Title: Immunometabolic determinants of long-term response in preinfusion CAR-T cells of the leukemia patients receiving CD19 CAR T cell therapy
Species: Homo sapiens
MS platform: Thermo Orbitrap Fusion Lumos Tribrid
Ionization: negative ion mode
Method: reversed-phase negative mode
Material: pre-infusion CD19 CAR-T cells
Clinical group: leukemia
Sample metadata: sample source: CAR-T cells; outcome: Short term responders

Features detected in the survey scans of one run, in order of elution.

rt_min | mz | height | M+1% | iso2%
1.24 | 343.9953 | 9.0e4 | - | -
1.24 | 557.0811 | 9.0e4 | - | -
1.24 | 152.0026 | 8.5e4 | - | -
1.24 | 132.8681 | 7.2e4 | - | -
1.24 | 113.0246 | 6.3e4 | - | -
1.24 | 497.9857 | 6.0e4 | - | -
1.24 | 207.0506 | 5.9e4 | - | -
1.24 | 549.9573 | 5.0e4 | - | -
1.24 | 102.9570 | 4.8e4 | - | -
1.24 | 487.9566 | 4.6e4 | - | -
1.25 | 127.8705 | 2.5e5 | - | -
1.25 | 111.0202 | 1.4e5 | - | -
1.25 | 189.8710 | 5.8e4 | - | -
1.25 | 129.0559 | 4.8e4 | - | -
1.25 | 184.9164 | 4.6e4 | - | -
1.26 | 219.8458 | 5.3e4 | - | -
1.28 | 628.0574 | 2.1e5 | 17 | -
1.28 | 658.9871 | 1.5e5 | 30 | -
1.28 | 118.9329 | 6.3e4 | - | -
1.28 | 136.8948 | 5.6e4 | - | -
1.28 | 574.0602 | 4.8e4 | - | -
1.28 | 133.9920 | 4.8e4 | - | -
1.29 | 197.9035 | 1.7e5 | - | -
1.30 | 105.0195 | 5.2e4 | - | -
1.31 | 112.9995 | 2.7e5 | - | -
1.32 | 241.8923 | 2.1e5 | - | -
1.32 | 251.8224 | 6.6e4 | - | -
1.33 | 180.9000 | 1.6e5 | - | -
1.33 | 222.8114 | 1.2e5 | - | -
1.33 | 228.8462 | 8.5e4 | - | -
1.33 | 342.8253 | 6.3e4 | - | -
1.33 | 230.8433 | 5.9e4 | - | -
1.33 | 199.9006 | 5.5e4 | - | -
1.33 | 118.9987 | 5.4e4 | - | -
1.33 | 309.8800 | 4.5e4 | - | -
1.34 | 227.8946 | 1.5e5 | - | -
1.34 | 187.8740 | 7.2e4 | - | -
1.35 | 114.9342 | 2.7e5 | - | -
1.35 | 118.9270 | 1.9e5 | - | -
1.35 | 202.0579 | 1.5e5 | - | -
1.35 | 580.0470 | 7.8e4 | 19 | -
1.35 | 610.9767 | 5.3e4 | 45 | -
1.36 | 231.9318 | 9.7e4 | - | -
1.36 | 115.0038 | 8.5e4 | - | -
1.36 | 232.9396 | 5.9e4 | - | -
1.36 | 221.9025 | 4.4e4 | - | -
1.37 | 201.6873 | 7.0e4 | - | -
1.38 | 112.9993 | 2.7e5 | - | -
1.39 | 136.9100 | 1.0e5 | - | -
1.39 | 192.9294 | 7.0e4 | - | -
1.39 | 182.8971 | 5.7e4 | - | -
1.39 | 202.0453 | 4.8e4 | - | -
1.40 | 125.8733 | 3.5e5 | - | -
1.40 | 114.9342 | 2.5e5 | - | -
1.40 | 166.0182 | 6.5e4 | - | -
1.40 | 410.8128 | 4.7e4 | - | -
1.42 | 261.8512 | 1.5e5 | - | -
1.42 | 135.9022 | 1.5e5 | - | -
1.42 | 352.8541 | 1.2e5 | - | -
1.42 | 233.9311 | 7.5e4 | - | -
1.42 | 420.8416 | 6.4e4 | - | -
1.42 | 146.9236 | 5.7e4 | - | -
1.42 | 236.9294 | 5.2e4 | - | -
1.43 | 307.8563 | 8.7e4 | - | -
1.43 | 219.8630 | 6.5e4 | - | -
1.44 | 150.0423 | 1.2e5 | - | -
1.44 | 146.0460 | 6.0e4 | - | -
1.45 | 119.9077 | 7.6e4 | - | -
1.45 | 163.8978 | 7.2e4 | - | -
1.45 | 202.0518 | 6.6e4 | - | -
1.46 | 421.9462 | 1.8e5 | - | -
1.46 | 442.9878 | 8.7e4 | - | -
1.46 | 421.0061 | 8.3e4 | - | -
1.46 | 275.0886 | 5.7e4 | - | -
1.46 | 462.9468 | 4.9e4 | - | -
1.47 | 422.9541 | 2.9e5 | 14 | 12
1.47 | 391.0164 | 1.6e5 | - | -
1.47 | 345.0108 | 1.5e5 | - | -
1.47 | 380.9877 | 1.3e5 | - | -
1.47 | 411.9174 | 6.8e4 | - | -
1.47 | 647.0657 | 6.0e4 | - | -
1.47 | 412.9983 | 5.7e4 | - | -
1.47 | 321.0161 | 5.6e4 | - | -
1.47 | 382.9846 | 4.8e4 | - | -
1.48 | 501.0703 | 1.4e5 | 39 | -
1.48 | 569.0578 | 4.5e4 | - | -
1.49 | 207.0438 | 3.4e5 | - | -
1.49 | 118.9269 | 1.9e5 | - | -
1.49 | 136.8918 | 1.2e5 | - | -
1.49 | 216.8538 | 1.1e5 | 21 | -
1.49 | 189.0342 | 1.1e5 | - | -
1.49 | 341.1477 | 7.7e4 | - | -
1.49 | 155.0464 | 5.7e4 | - | -
1.49 | 211.0387 | 5.5e4 | - | -
1.49 | 180.0572 | 5.2e4 | - | -
1.49 | 172.9916 | 4.8e4 | - | -
1.49 | 159.8941 | 4.4e4 | - | -
1.50 | 394.1736 | 3.3e5 | 19 | -
1.50 | 225.0546 | 2.6e5 | - | -
1.50 | 141.9127 | 2.3e5 | - | -
